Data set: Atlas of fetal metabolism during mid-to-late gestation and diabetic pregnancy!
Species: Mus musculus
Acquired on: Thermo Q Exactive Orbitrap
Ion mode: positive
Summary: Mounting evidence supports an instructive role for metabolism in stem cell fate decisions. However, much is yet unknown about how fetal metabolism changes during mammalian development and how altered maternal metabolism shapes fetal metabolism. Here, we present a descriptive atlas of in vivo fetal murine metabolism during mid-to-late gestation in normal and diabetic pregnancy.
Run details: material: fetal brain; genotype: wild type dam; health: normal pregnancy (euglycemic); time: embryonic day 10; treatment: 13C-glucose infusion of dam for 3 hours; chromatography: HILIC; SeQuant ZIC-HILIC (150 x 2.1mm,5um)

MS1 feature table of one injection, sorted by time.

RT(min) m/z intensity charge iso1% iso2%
15.46 235.9774 4.2e3 - - -
15.52 143.0395 1.2e5 1 4 -
15.52 193.0946 5.6e4 - - -
15.52 209.0686 3.6e4 - - -
15.52 297.9595 2.8e4 - - -
15.52 202.0683 1.7e4 - - -
15.52 199.9958 1.2e4 - - -
15.52 300.9222 1.0e4 - - -
15.52 177.9934 8.5e3 - - -
15.52 136.9461 5.7e3 - - -
15.52 178.9027 5.5e3 - - -
15.52 156.0025 5.2e3 - - -
15.52 437.8979 5.1e3 - - -
15.52 370.2328 4.6e3 - - -
15.52 167.0468 4.3e3 - - -
15.52 180.0026 4.2e3 - - -
15.52 111.0807 4.0e3 - - -
15.57 212.0629 3.9e4 - - -
15.57 162.0704 9.8e3 - - -
15.57 196.9667 8.7e3 - - -
15.57 215.9732 7.9e3 - - -
15.57 179.0103 4.4e3 - - -
15.57 187.1075 4.1e3 - - -
15.63 220.9191 5.1e3 - - -
15.70 212.1750 4.2e4 - - -
15.70 137.9837 3.9e4 - - -
15.70 257.1523 3.2e4 - - -
15.70 284.1962 1.6e4 - - -
15.70 180.9039 7.6e3 - - -
15.70 458.8849 6.1e3 - - -
15.70 185.1535 5.5e3 - - -
15.70 226.1074 4.1e3 - - -
15.75 119.0397 6.6e4 - - -
15.75 273.9595 4.1e4 - - -
15.75 374.9025 2.2e4 - - -
15.75 418.8922 2.0e4 - - -
15.75 274.9433 1.4e4 - - -
15.75 222.9205 1.0e4 - - -
15.75 222.9460 6.9e3 - - -
15.75 252.0486 6.6e3 - - -
15.75 261.9454 6.6e3 - - -
15.75 161.9986 5.8e3 - - -
15.75 121.9731 5.7e3 - - -
15.75 188.9574 4.5e3 - - -
15.75 242.9068 4.2e3 - - -
15.75 158.2176 4.1e3 - - -
15.81 219.9826 2.9e4 - - -
15.81 142.0264 1.3e4 - - -
15.81 120.0237 1.0e4 - - -
15.81 122.9699 7.5e3 - - -
15.81 384.9044 7.1e3 - - -
15.81 438.8391 6.8e3 - - -
15.81 356.0050 5.8e3 - - -
15.81 140.9589 5.1e3 - - -
15.81 138.0661 4.1e3 - - -
15.81 158.1433 4.0e3 - - -
15.87 116.0820 4.0e4 - - -
15.87 195.9825 2.2e4 - - -
15.87 178.9684 6.4e3 - - -
15.87 536.8620 5.2e3 - - -
15.87 160.9011 4.3e3 - - -
15.87 159.1621 4.2e3 - - -
15.92 203.9555 3.5e4 - - -
15.92 296.9254 2.4e4 - - -
15.92 215.0760 6.7e3 - - -
15.92 215.1021 4.5e3 - - -
15.92 95.0399 4.0e3 - - -
15.98 250.0504 7.6e4 1 8 -
15.98 120.9724 5.3e4 - - -
15.98 340.9149 2.0e4 - - -
15.98 136.9497 1.9e4 - - -
15.98 422.8639 1.2e4 - - -
15.98 218.8952 1.1e4 - - -
15.98 146.9254 6.8e3 - - -
15.98 240.9183 6.0e3 - - -
15.98 168.0436 4.8e3 - - -
15.98 370.2325 4.4e3 - - -
16.04 186.9438 9.8e4 1 11 13
16.04 164.9298 6.0e4 - - -
16.04 162.9288 4.5e4 - - -
16.04 126.0526 2.2e4 - - -
16.04 362.8968 1.5e4 - - -
16.04 159.9955 9.1e3 - - -
16.04 378.8734 9.0e3 - - -
16.04 306.9276 7.9e3 - - -
16.04 524.8561 7.3e3 - - -
16.04 238.8982 6.9e3 - - -
16.04 284.8668 5.9e3 - - -
16.04 266.9141 5.5e3 - - -
16.04 462.8564 5.2e3 - - -
16.04 188.0270 5.0e3 - - -
16.09 202.9214 9.7e4 - - -
16.09 226.9360 7.5e4 1 12 14
16.09 268.8927 5.3e4 - - -
16.09 184.9198 4.2e4 - - -
16.09 212.0147 3.8e4 - - -
16.09 218.9483 2.8e4 - - -
16.09 186.9117 2.7e4 - - -
16.09 250.8912 2.4e4 - - -
16.09 406.8865 1.6e4 - - -
16.09 262.9375 9.5e3 - - -
16.09 163.0292 9.3e3 - - -
16.09 528.8282 7.9e3 - - -
16.09 264.9329 7.7e3 - - -
16.09 244.9020 7.4e3 - - -
16.09 284.9195 7.3e3 - - -
16.09 121.0189 7.2e3 - - -
16.09 192.1593 6.2e3 - - -
16.09 384.8783 6.0e3 - - -
16.09 335.1567 5.4e3 - - -
16.09 272.0324 5.1e3 - - -
16.09 280.9107 5.0e3 - - -
16.15 292.9075 5.2e4 - - -
16.15 212.1778 3.5e4 - - -
16.15 166.0460 3.0e4 - - -
16.15 308.8852 2.7e4 - - -
16.15 226.9039 2.5e4 - - -
16.15 374.8563 1.8e4 - - -
16.15 266.8964 1.6e4 - - -
16.15 334.8731 1.1e4 - - -
16.15 362.0223 1.1e4 - - -
16.15 204.9223 1.1e4 - - -
16.15 328.9093 9.6e3 - - -
16.15 424.0224 7.5e3 - - -
16.15 310.9117 5.8e3 - - -
16.21 358.8792 3.5e4 - - -
16.21 464.8432 2.8e4 - - -
16.21 398.8718 2.6e4 - - -
16.21 414.8489 1.6e4 - - -
16.21 444.8499 1.2e4 - - -
16.21 570.8089 1.2e4 - - -
16.21 440.8757 7.0e3 - - -
16.21 127.0754 5.8e3 - - -
16.21 190.1437 5.0e3 - - -
16.26 212.0111 3.0e4 - - -
16.26 145.0187 1.1e4 - - -
16.26 118.0888 9.5e3 - - -
16.26 167.1469 6.1e3 - - -
16.32 73.0654 9.7e3 - - -
16.32 421.3208 5.2e3 - - -
16.38 142.0054 3.0e4 - - -
16.43 895.7839 5.2e4 - - -
16.43 854.2932 1.3e4 - - -
16.43 118.1203 8.3e3 - - -
16.49 105.0425 1.6e5 - - -
16.49 128.9747 7.0e4 - - -
16.49 140.9712 6.3e4 - - -
16.49 853.7931 5.7e4 - - -
16.49 136.0214 5.6e4 - - -
16.49 811.8015 4.8e4 - - -
16.49 780.8007 4.3e4 - - -
16.49 873.8017 3.7e4 - - -
16.49 979.7649 3.6e4 - - -
16.49 915.7928 3.0e4 - - -
16.49 864.7819 2.9e4 - - -
16.49 948.7636 2.2e4 - - -
16.49 957.7832 2.0e4 - - -
16.49 875.7725 1.8e4 - - -
16.49 106.9418 1.7e4 - - -
16.49 791.7919 1.7e4 - - -
16.49 70.3156 1.6e4 - - -
16.49 143.9845 1.1e4 - - -
16.54 842.8021 8.7e4 - - -
16.54 926.7843 7.8e4 1 11 -
16.54 212.0324 7.8e4 - - -
16.54 256.0583 7.4e4 - - -
16.54 789.8196 7.2e4 - - -
16.54 727.8193 6.6e4 - - -
16.54 937.7751 5.0e4 - - -
16.54 234.8205 4.7e4 - - -
16.54 166.9746 3.8e4 - - -
16.54 782.7745 3.7e4 - - -
16.54 696.8188 3.6e4 - - -
16.54 398.8843 3.4e4 - - -
16.54 234.9282 3.4e4 - - -
16.54 296.0508 2.9e4 - - -
16.54 844.7731 2.6e4 - - -
16.54 145.9799 2.4e4 - - -
16.54 658.7722 2.4e4 - - -
16.54 184.9610 2.0e4 - - -
16.54 665.8184 2.0e4 - - -
16.54 286.9276 2.0e4 - - -
16.54 131.1065 2.0e4 - - -
16.54 462.1453 2.0e4 - - -
16.54 378.8785 1.9e4 - - -
16.54 748.3295 1.9e4 - - -
16.54 790.3213 1.8e4 - - -
16.54 812.3027 1.7e4 - - -
16.54 927.2855 1.6e4 - - -
16.54 580.3656 1.5e4 - - -
16.54 739.3110 1.4e4 2 144 -
16.60 128.9708 2.2e5 - - -
16.60 168.9213 2.0e5 - - -
16.60 676.8098 2.0e5 - - -
16.60 738.8103 1.8e5 1 11 -
16.60 169.0036 1.7e5 - - -
16.60 168.9532 1.4e5 - - -
16.60 862.8111 1.4e5 - - -
16.60 590.8551 1.4e5 - - -
16.60 674.8374 1.4e5 1 15 -
16.60 486.8383 1.3e5 - - -
16.60 552.8094 1.3e5 - - -
16.60 968.7755 1.3e5 1 21 -
16.60 621.8553 1.3e5 - - -
16.60 705.8373 1.2e5 1 14 -
16.60 822.7925 1.2e5 - - -
16.60 758.8193 1.2e5 1 18 -
16.60 614.8098 1.2e5 - - -
16.60 663.8464 1.1e5 - - -
16.60 168.8891 1.1e5 - - -
16.60 579.8643 1.1e5 - - -
16.60 128.9732 1.1e5 - - -
16.60 128.9607 1.0e5 - - -
16.60 168.9718 9.8e4 - - -
16.60 168.9517 9.7e4 - - -
16.60 643.8373 8.3e4 - - -
16.60 906.7753 8.2e4 - - -
16.60 211.9514 8.1e4 - - -
16.60 747.8286 7.8e4 - - -
16.60 559.8551 7.7e4 - - -
16.60 685.8281 7.6e4 - - -
16.60 484.8943 7.4e4 - - -
16.60 314.9019 7.2e4 - - -
16.60 601.8460 7.1e4 - - -
16.60 537.8732 6.7e4 - - -
16.60 186.9563 6.7e4 - - -
16.60 769.8107 6.0e4 - - -
16.60 760.7919 5.9e4 - - -
16.60 171.0988 5.3e4 - - -
16.60 168.9366 4.8e4 - - -
16.60 168.9756 4.7e4 - - -
16.60 831.8112 4.6e4 - - -
16.60 612.8376 4.3e4 - - -
16.60 990.7564 3.9e4 - - -
16.60 717.3297 3.8e4 - - -
16.60 70.3158 3.6e4 - - -
16.60 517.8640 3.5e4 - - -
16.60 539.8459 3.4e4 - - -
16.60 633.3476 3.2e4 - - -
16.60 168.9344 3.0e4 - - -
16.60 623.8275 3.0e4 - - -
16.60 319.0503 2.9e4 - - -
16.60 843.3027 2.8e4 - - -
16.60 79.6471 2.8e4 - - -
16.60 317.9154 2.8e4 - - -
16.60 664.3484 2.8e4 - - -
16.60 720.7733 2.8e4 - - -
16.60 622.3571 2.8e4 - - -
16.60 312.9066 2.7e4 - - -
16.60 592.8018 2.6e4 - - -
16.60 77.2046 2.5e4 - - -
16.60 318.8356 2.5e4 - - -
16.60 759.3218 2.4e4 2 89 -
16.60 804.7553 2.4e4 - - -
16.60 675.3385 2.3e4 2 88 -
16.60 885.2936 2.3e4 2 174 -
16.60 106.9595 2.3e4 - - -
16.60 475.8730 1.9e4 - - -
16.60 405.1988 1.9e4 - - -
16.60 356.8965 1.9e4 - - -
16.60 107.0011 1.8e4 - - -
16.60 106.9430 1.8e4 - - -
16.60 216.0661 1.8e4 - - -
16.60 728.3203 1.7e4 - - -
16.60 340.0406 1.7e4 - - -
16.60 602.3482 1.4e4 - - -
16.60 749.8006 1.2e4 - - -
16.66 358.8927 2.1e5 - - -
16.66 105.0426 1.9e5 - - -
16.66 592.8276 1.8e5 - - -
16.66 147.9979 1.7e5 - - -
16.66 530.8280 1.3e5 - - -
16.66 698.7922 1.0e5 - - -
16.66 946.7940 8.0e4 - - -
16.66 636.7925 5.8e4 - - -
16.66 104.0086 5.6e4 - - -
16.66 506.8733 5.0e4 - - -
16.66 190.9537 4.6e4 - - -
16.66 180.9636 4.5e4 - - -
16.66 274.8941 4.0e4 - - -
16.66 928.7568 3.7e4 - - -
16.66 234.9075 3.4e4 - - -
16.66 209.9722 3.4e4 - - -
16.66 706.3390 3.0e4 2 57 -
16.66 250.9326 2.9e4 - - -
16.66 917.7644 2.7e4 - - -
16.66 127.9695 2.7e4 - - -
16.66 770.3112 2.6e4 - - -
16.66 296.7853 2.5e4 - - -
16.66 169.9797 2.2e4 - - -
16.66 591.3572 1.9e4 - - -
16.66 82.0268 1.9e4 - - -
16.66 88.9783 1.8e4 - - -
16.66 212.9686 1.4e4 - - -
16.71 168.9691 1.6e5 - - -
16.71 128.9331 1.1e5 - - -
16.71 234.9551 6.7e4 - - -
16.71 168.9240 6.1e4 - - -
16.71 206.9430 5.1e4 - - -
16.71 168.9159 5.1e4 - - -
16.71 640.8329 4.8e4 - - -
16.71 735.8058 3.5e4 - - -
16.71 274.9576 3.5e4 - - -
16.71 724.8141 3.4e4 - - -
16.71 228.9508 3.0e4 - - -
16.71 168.9599 2.6e4 - - -
16.71 274.9841 2.0e4 - - -
16.71 106.9837 1.5e4 - - -
16.77 564.8382 1.6e5 - - -
16.77 168.8865 1.3e5 - - -
16.77 626.8382 1.2e5 - - -
16.77 816.7844 8.0e4 - - -
16.77 670.8020 5.9e4 - - -
16.77 794.8028 5.2e4 - - -
16.77 524.8199 4.7e4 - - -
16.77 682.8237 4.2e4 - - -
16.77 900.7670 4.2e4 - - -
16.77 629.8421 3.9e4 - - -
16.77 598.8421 3.8e4 - - -
16.77 671.8327 3.4e4 - - -
16.77 766.8054 3.3e4 - - -
16.77 398.8713 3.3e4 - - -
16.77 568.7832 2.7e4 - - -
16.77 850.7871 2.5e4 - - -
16.77 84.9117 2.2e4 - - -
16.77 144.9187 2.1e4 - - -
16.77 358.8529 2.0e4 - - -
16.83 268.9017 2.1e5 - - -
16.83 418.8556 1.9e5 - - -
16.83 480.8559 1.7e5 - - -
16.83 396.8477 1.4e5 - - -
16.83 458.8738 1.4e5 - - -
16.83 648.8203 1.2e5 - - -
16.83 502.8376 1.2e5 - - -
16.83 144.9077 1.0e5 - - -
16.83 732.8023 9.6e4 - - -
16.83 440.8376 8.7e4 - - -
16.83 710.8202 7.9e4 - - -
16.83 586.8198 7.1e4 - - -
16.83 144.9203 6.4e4 - - -
16.83 462.8191 6.1e4 - - -
16.83 144.9320 4.8e4 - - -
16.83 336.8706 3.8e4 - - -
16.83 608.8009 3.5e4 - - -
16.83 184.9880 2.5e4 - - -
16.83 714.7663 2.2e4 - - -
16.83 630.7835 2.0e4 - - -
16.88 372.8290 1.2e5 - - -
16.88 580.8120 1.0e5 - - -
16.88 664.7940 7.8e4 - - -
16.88 496.8299 7.4e4 - - -
16.88 224.9121 7.4e4 - - -
16.88 642.8120 6.9e4 - - -
16.88 434.8295 6.4e4 - - -
16.88 146.1650 5.9e4 - - -
16.88 518.8119 5.4e4 - - -
16.88 412.8217 5.1e4 - - -
16.88 748.7760 5.1e4 - - -
16.88 230.9076 3.9e4 - - -
16.88 456.8116 3.9e4 - - -
16.88 478.7933 3.7e4 - - -
16.88 726.7940 3.5e4 - - -
16.88 686.7758 3.3e4 - - -
16.88 152.9720 2.9e4 - - -
16.88 602.7938 2.8e4 - - -
16.88 540.7935 2.1e4 - - -
16.88 228.0062 2.0e4 - - -
16.88 392.8636 1.6e4 - - -
16.88 192.9645 1.5e4 - - -
16.88 646.7611 1.5e4 - - -
16.88 374.8269 1.4e4 - - -
16.94 412.8475 1.8e5 - - -
16.94 558.8300 1.7e5 - - -
16.94 390.8655 1.2e5 - - -
16.94 144.8808 1.2e5 - - -
16.94 144.9460 9.1e4 - - -
16.94 474.8478 8.4e4 - - -
16.94 144.9215 7.7e4 - - -
16.94 596.7856 7.6e4 - - -
16.94 144.9332 7.1e4 - - -
16.94 284.8755 6.0e4 - - -
16.94 308.8554 4.5e4 - - -
16.94 680.7677 4.1e4 - - -
16.94 658.7856 3.7e4 - - -
16.94 352.8449 3.2e4 - - -
16.94 560.8285 2.9e4 - - -
16.94 702.7493 2.8e4 - - -
16.94 144.9045 2.8e4 - - -
16.94 184.8533 2.7e4 - - -
16.94 742.7682 2.6e4 - - -
16.94 414.8454 2.5e4 - - -
16.94 494.7672 2.0e4 - - -
16.94 222.9168 2.0e4 - - -
16.94 730.7428 1.5e4 - - -
16.94 500.8681 1.4e4 - - -
16.94 78.9745 1.3e4 - - -
17.00 322.8313 1.6e5 - - -
17.00 80.9543 1.4e5 - - -
17.00 428.8214 1.4e5 - - -
17.00 366.8211 1.4e5 - - -
